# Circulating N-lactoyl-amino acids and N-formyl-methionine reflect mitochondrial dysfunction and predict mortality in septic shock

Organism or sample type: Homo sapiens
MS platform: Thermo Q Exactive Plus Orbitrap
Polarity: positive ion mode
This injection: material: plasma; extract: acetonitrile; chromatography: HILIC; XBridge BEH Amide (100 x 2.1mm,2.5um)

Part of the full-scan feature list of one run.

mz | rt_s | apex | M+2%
71.062 | 302 | 8.1e4 | -
199.069 | 303 | 7.8e5 | -
395.156 | 303 | 4.2e5 | -
175.108 | 303 | 4.1e5 | -
115.391 | 303 | 3.4e5 | -
255.095 | 303 | 3.3e5 | -
98.060 | 303 | 3.0e5 | -
158.092 | 303 | 3.0e5 | -
221.025 | 303 | 2.2e5 | -
176.128 | 303 | 2.1e5 | -
150.000 | 303 | 2.1e5 | -
189.087 | 303 | 1.8e5 | -
475.142 | 303 | 1.8e5 | -
219.047 | 303 | 1.6e5 | -
227.064 | 303 | 1.4e5 | -
388.133 | 303 | 1.4e5 | -
263.137 | 303 | 7.8e4 | -
391.101 | 305 | 1.0e6 | -
145.097 | 305 | 8.8e5 | -
174.124 | 305 | 8.4e5 | -
397.122 | 305 | 7.7e5 | -
136.076 | 305 | 7.3e5 | -
225.047 | 305 | 7.3e5 | -
221.063 | 305 | 6.0e5 | -
157.097 | 305 | 5.7e5 | -
372.047 | 305 | 5.5e5 | -
178.053 | 305 | 3.9e5 | -
230.114 | 305 | 3.1e5 | -
418.131 | 305 | 3.0e5 | -
174.033 | 305 | 2.8e5 | -
390.105 | 305 | 2.8e5 | -
177.087 | 305 | 2.5e5 | -
478.089 | 305 | 2.4e5 | -
396.126 | 305 | 2.2e5 | -
160.108 | 305 | 1.5e5 | -
187.079 | 305 | 1.5e5 | -
175.119 | 305 | 1.4e5 | -
403.142 | 305 | 1.2e5 | -
98.071 | 305 | 7.6e4 | -
118.123 | 306 | 7.7e5 | -
174.087 | 306 | 7.3e5 | -
123.044 | 306 | 2.1e5 | -
265.568 | 306 | 2.0e5 | -
98.035 | 306 | 1.3e5 | -
88.039 | 306 | 1.1e5 | -
241.571 | 307 | 9.5e5 | -
145.108 | 307 | 8.7e5 | -
170.079 | 307 | 8.0e5 | -
254.139 | 307 | 7.0e5 | -
165.055 | 307 | 6.1e5 | -
261.088 | 307 | 3.9e5 | -
86.060 | 307 | 2.9e5 | -
509.163 | 307 | 2.6e5 | -
236.095 | 307 | 2.6e5 | -
209.081 | 307 | 2.4e5 | -
160.060 | 307 | 1.9e5 | -
178.071 | 307 | 1.6e5 | -
196.082 | 307 | 1.5e5 | -
203.082 | 307 | 1.3e5 | -
203.152 | 307 | 1.2e5 | -
120.090 | 307 | 6.3e4 | -
119.016 | 308 | 1.1e6 | -
127.039 | 308 | 6.1e5 | -
138.055 | 308 | 6.0e5 | -
186.076 | 308 | 5.4e5 | -
221.113 | 308 | 5.3e5 | -
150.077 | 308 | 4.2e5 | -
243.095 | 308 | 4.0e5 | -
161.129 | 308 | 3.9e5 | -
648.335 | 308 | 3.7e5 | -
240.095 | 308 | 3.5e5 | -
626.353 | 308 | 3.5e5 | -
239.106 | 308 | 3.1e5 | -
347.095 | 308 | 2.5e5 | -
126.055 | 308 | 2.4e5 | -
84.044 | 308 | 2.3e5 | -
218.114 | 308 | 2.2e5 | -
271.074 | 308 | 2.0e5 | -
201.087 | 308 | 1.9e5 | -
504.207 | 308 | 1.8e5 | -
220.118 | 308 | 1.8e5 | -
247.060 | 308 | 1.6e5 | -
331.129 | 308 | 1.6e5 | -
210.073 | 308 | 1.4e5 | -
438.096 | 308 | 1.4e5 | -
128.107 | 308 | 1.0e5 | -
217.118 | 308 | 9.9e4 | -
167.090 | 308 | 9.9e4 | -
243.134 | 308 | 9.1e4 | -
89.035 | 308 | 7.8e4 | -
100.039 | 308 | 7.2e4 | -
135.080 | 308 | 6.0e4 | -
454.601 | 309 | 1.1e6 | -
272.076 | 309 | 7.6e5 | -
87.044 | 309 | 4.9e5 | -
150.058 | 309 | 3.5e5 | -
96.044 | 309 | 2.7e5 | -
115.050 | 309 | 1.9e5 | -
148.047 | 309 | 1.8e5 | -
203.102 | 309 | 1.7e5 | -
133.032 | 309 | 1.1e5 | -
142.050 | 309 | 9.7e4 | -
199.181 | 309 | 5.3e4 | -
517.063 | 310 | 9.7e5 | -
163.060 | 310 | 9.6e5 | -
97.028 | 310 | 9.6e5 | -
89.042 | 310 | 8.5e5 | -
161.092 | 310 | 8.2e5 | -
203.063 | 310 | 6.8e5 | -
318.131 | 310 | 6.1e5 | -
117.068 | 310 | 5.7e5 | -
151.070 | 310 | 5.6e5 | -
102.045 | 310 | 4.1e5 | -
111.055 | 310 | 3.9e5 | -
144.066 | 310 | 3.9e5 | -
109.029 | 310 | 3.4e5 | -
438.588 | 310 | 3.3e5 | -
203.114 | 310 | 3.2e5 | -
177.033 | 310 | 3.2e5 | -
130.050 | 310 | 3.2e5 | -
271.578 | 310 | 3.0e5 | -
169.080 | 310 | 2.7e5 | -
133.059 | 310 | 2.4e5 | -
123.055 | 310 | 2.0e5 | -
360.150 | 310 | 2.0e5 | -
497.127 | 310 | 1.8e5 | -
185.103 | 310 | 1.8e5 | -
184.133 | 310 | 1.6e5 | -
392.166 | 310 | 1.4e5 | -
386.146 | 310 | 1.3e5 | -
168.066 | 310 | 1.3e5 | -
119.049 | 310 | 1.3e5 | -
175.071 | 310 | 1.2e5 | -
334.093 | 310 | 1.1e5 | -
209.092 | 310 | 1.0e5 | -
408.179 | 310 | 9.9e4 | -
415.132 | 310 | 9.5e4 | -
325.112 | 310 | 8.3e4 | -
72.044 | 310 | 6.2e4 | -
133.105 | 310 | 6.2e4 | -
174.113 | 312 | 6.9e5 | -
166.086 | 312 | 6.9e5 | -
269.074 | 312 | 6.1e5 | -
249.067 | 312 | 5.0e5 | -
168.096 | 312 | 4.6e5 | -
365.105 | 312 | 4.5e5 | -
120.081 | 312 | 3.9e5 | -
201.044 | 312 | 3.6e5 | -
371.125 | 312 | 3.1e5 | -
126.012 | 312 | 2.8e5 | -
209.065 | 312 | 2.8e5 | -
248.090 | 312 | 2.4e5 | -
469.973 | 312 | 2.4e5 | -
99.044 | 312 | 1.8e5 | -
357.279 | 312 | 1.7e5 | -
203.069 | 312 | 1.6e5 | -
337.143 | 312 | 1.4e5 | -
591.314 | 312 | 1.1e5 | -
469.132 | 312 | 1.0e5 | -
150.086 | 312 | 1.0e5 | -
409.112 | 312 | 9.5e4 | -
584.342 | 312 | 8.8e4 | -
86.032 | 312 | 7.6e4 | -
206.122 | 312 | 7.5e4 | -
172.072 | 312 | 7.3e4 | -
404.157 | 312 | 6.8e4 | -
115.049 | 312 | 6.1e4 | -
115.087 | 312 | 5.0e4 | -
254.088 | 313 | 6.3e5 | -
555.053 | 313 | 5.9e5 | -
317.056 | 313 | 5.8e5 | -
120.066 | 313 | 4.3e5 | -
218.139 | 313 | 2.3e5 | -
281.164 | 313 | 2.2e5 | -
281.113 | 313 | 2.1e5 | -
339.038 | 313 | 2.0e5 | -
74.060 | 313 | 1.9e5 | -
144.982 | 313 | 1.6e5 | -
165.058 | 313 | 1.6e5 | -
246.170 | 313 | 1.4e5 | -
589.298 | 313 | 1.3e5 | -
519.101 | 313 | 1.1e5 | -
291.119 | 313 | 1.1e5 | -
293.098 | 313 | 8.0e4 | -
214.119 | 313 | 7.0e4 | -
184.095 | 314 | 1.0e6 | -
164.092 | 314 | 9.6e5 | -
277.089 | 314 | 8.8e5 | -
132.066 | 314 | 8.5e5 | -
498.086 | 314 | 5.7e5 | -
80.050 | 314 | 5.0e5 | -
80.948 | 314 | 4.8e5 | -
519.220 | 314 | 2.6e5 | -
276.070 | 314 | 2.4e5 | -
85.040 | 314 | 2.3e5 | -
285.116 | 314 | 2.1e5 | -
227.083 | 314 | 2.1e5 | -
82.945 | 314 | 1.9e5 | -
188.092 | 314 | 1.7e5 | -
390.138 | 314 | 1.2e5 | -
